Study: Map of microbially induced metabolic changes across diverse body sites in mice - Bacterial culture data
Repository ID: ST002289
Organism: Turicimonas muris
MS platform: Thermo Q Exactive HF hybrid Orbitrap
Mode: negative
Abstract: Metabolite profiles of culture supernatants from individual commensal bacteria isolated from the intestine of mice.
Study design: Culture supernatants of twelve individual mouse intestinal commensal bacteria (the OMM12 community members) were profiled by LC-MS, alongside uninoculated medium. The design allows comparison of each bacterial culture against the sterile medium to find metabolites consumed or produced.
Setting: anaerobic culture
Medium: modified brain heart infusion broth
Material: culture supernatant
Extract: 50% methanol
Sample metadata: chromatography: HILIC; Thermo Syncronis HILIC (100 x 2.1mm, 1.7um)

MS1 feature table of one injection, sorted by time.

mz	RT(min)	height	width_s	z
123.911	7.70	1.7e4	6	-
94.990	7.70	1.3e4	5	-
113.008	7.71	4.6e4	12	-
226.130	7.71	3.9e4	4	-
286.092	7.71	3.7e4	5	1
357.213	7.71	2.7e4	5	1
274.118	7.72	4.2e4	4	1
323.082	7.72	3.6e4	5	1
657.323	7.72	2.7e4	17	1
344.181	7.72	2.3e4	5	-
271.069	7.72	1.2e4	5	-
397.205	7.72	1.1e4	3	-
401.128	7.74	4.3e4	17	-
473.205	7.74	2.4e4	11	-
287.067	7.74	2.0e4	4	-
447.223	7.74	1.7e4	8	1
371.228	7.74	1.3e4	11	-
618.258	7.74	1.2e4	8	1
112.995	7.74	1.1e4	5	-
215.066	7.75	6.6e4	5	1
156.077	7.75	6.3e4	4	-
284.160	7.75	5.2e4	6	1
289.079	7.75	4.9e4	4	1
359.132	7.75	1.3e4	5	-
283.053	7.75	1.1e4	5	-
552.321	7.75	1.1e4	11	-
461.271	7.76	3.3e4	5	1
470.187	7.76	3.2e4	5	1
588.196	7.76	3.1e4	4	1
312.116	7.76	2.0e4	5	-
299.121	7.77	1.1e5	4	1
243.061	7.77	3.9e4	5	1
309.132	7.77	3.6e4	4	1
228.098	7.77	3.2e4	5	-
328.186	7.77	2.7e4	5	1
358.172	7.77	2.2e4	4	-
243.145	7.77	2.0e4	5	-
353.093	7.77	1.8e4	7	-
401.067	7.77	1.8e4	5	-
505.297	7.77	1.8e4	4	-
193.072	7.77	1.7e4	5	-
237.098	7.77	1.6e4	5	-
332.138	7.77	1.5e4	5	-
367.108	7.77	1.4e4	5	-
491.281	7.77	1.4e4	4	-
345.105	7.77	1.1e4	4	-
336.155	7.77	1.0e4	4	-
331.106	7.79	1.0e5	4	-
277.118	7.79	8.8e4	4	1
363.187	7.79	2.3e4	4	1
523.213	7.79	1.5e4	5	1
258.145	7.80	8.1e4	4	1
358.197	7.80	6.9e4	5	1
363.177	7.80	6.0e4	5	1
272.160	7.80	2.9e4	5	-
409.182	7.80	2.4e4	5	1
380.181	7.80	1.1e4	3	-
373.207	7.81	1.2e4	13	-
278.113	7.82	3.7e4	4	-
304.129	7.82	1.9e4	5	1
615.312	7.82	1.7e4	7	1
511.215	7.82	1.7e4	5	1
287.067	7.84	8.6e4	4	1
357.213	7.84	2.6e4	4	-
173.092	7.84	2.1e4	5	-
383.228	7.84	2.1e4	16	-
366.163	7.84	2.1e4	4	-
319.090	7.84	1.8e4	6	-
215.103	7.84	1.3e4	9	-
252.106	7.84	1.3e4	6	-
323.082	7.85	4.1e4	5	1
271.069	7.85	2.2e4	4	-
314.134	7.85	2.2e4	6	-
143.118	7.85	2.0e4	4	-
384.173	7.85	1.9e4	4	-
188.105	7.85	1.9e4	4	-
358.124	7.85	1.6e4	4	-
397.205	7.85	1.1e4	3	-
161.045	7.86	6.6e4	15	1
455.100	7.86	4.7e4	5	1
112.963	7.86	3.4e4	21	-
123.911	7.86	1.7e4	8	-
551.317	7.87	4.9e4	15	1
445.211	7.87	3.3e4	8	1
540.228	7.87	1.4e4	4	-
260.103	7.87	1.3e4	3	-
363.187	7.87	1.2e4	4	-
429.233	7.87	1.2e4	8	-
427.254	7.87	1.1e4	16	-
415.218	7.89	1.2e4	7	1
390.213	7.89	1.2e4	4	-
336.155	7.90	1.4e4	8	-
281.110	7.91	5.6e4	3	1
316.132	7.91	1.5e4	4	-
315.166	7.91	1.3e4	3	-
531.258	7.91	1.3e4	3	-
387.223	7.91	1.2e4	5	-
643.310	7.93	4.9e4	5	1
226.799	7.93	2.8e4	38	-
292.129	7.93	2.4e4	4	-
